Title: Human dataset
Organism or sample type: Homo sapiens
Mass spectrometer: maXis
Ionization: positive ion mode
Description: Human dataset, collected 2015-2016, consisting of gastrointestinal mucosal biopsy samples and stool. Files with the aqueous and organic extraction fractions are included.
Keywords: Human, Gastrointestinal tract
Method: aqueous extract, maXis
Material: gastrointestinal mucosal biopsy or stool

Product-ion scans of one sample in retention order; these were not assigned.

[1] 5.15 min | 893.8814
mass/charge,I(rel)
893.883,1.00
572.221,0.81
501.179,0.81
473.188,0.47
388.097,0.73
250.119,0.46
231.061,0.61
158.044,0.63
129.101,0.60
102.054,0.47

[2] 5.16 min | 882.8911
mass/charge,I(rel)
811.305,0.30
756.333,0.25
643.255,0.56
572.219,1.00
501.182,0.98
473.185,0.53
388.098,0.91
273.071,0.40
231.061,0.36
158.044,0.26

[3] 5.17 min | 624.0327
mass/charge,I(rel)
622.029,1.00
558.015,0.04
540.004,0.12
477.988,0.05

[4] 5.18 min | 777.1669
mass/charge,I(rel)
226.116,0.50
213.086,0.39
201.124,0.39
199.106,0.35
171.112,0.39
159.089,0.41
143.081,0.54
136.075,0.48
129.102,1.00
110.072,0.48

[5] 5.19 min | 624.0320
mass/charge,I(rel)
622.029,1.00
540.005,0.10
477.988,0.04

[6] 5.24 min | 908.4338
mass/charge,I(rel)
756.359,0.44
643.274,0.72
572.235,0.80
501.196,1.00
473.203,0.44
458.246,0.47
388.110,0.97
273.079,0.56
231.066,0.45
158.049,0.49

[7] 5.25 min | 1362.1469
mass/charge,I(rel)
1362.143,1.00
827.395,0.22
643.272,0.97
572.234,0.44
501.193,0.44
473.200,0.28
458.251,0.43
388.106,0.52
343.218,0.62
272.178,0.24

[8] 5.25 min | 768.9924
mass/charge,I(rel)
732.973,0.25
668.925,0.29
373.199,0.41
300.127,0.25
260.113,0.89
215.144,0.36
187.149,0.54
149.079,0.30
136.079,0.47
129.106,1.00

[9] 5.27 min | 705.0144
mass/charge,I(rel)
373.211,0.23
300.136,0.21
260.122,0.62
215.152,0.25
187.154,0.45
186.135,0.25
149.083,0.23
136.084,0.37
129.110,1.00
110.078,0.22

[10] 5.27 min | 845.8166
mass/charge,I(rel)
732.997,0.23
373.211,0.32
300.137,0.22
260.121,1.00
215.152,0.32
187.155,0.50
186.134,0.24
136.084,0.25
129.110,0.84
104.059,0.25

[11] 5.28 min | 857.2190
mass/charge,I(rel)
790.021,0.21
373.212,0.31
260.121,1.00
243.150,0.19
215.152,0.27
201.135,0.21
187.155,0.42
149.083,0.27
129.110,0.68
104.059,0.18

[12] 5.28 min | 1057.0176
mass/charge,I(rel)
373.213,0.44
300.136,0.21
261.126,0.20
260.122,1.00
243.148,0.21
215.152,0.36
201.134,0.19
187.157,0.36
149.083,0.30
129.110,0.37
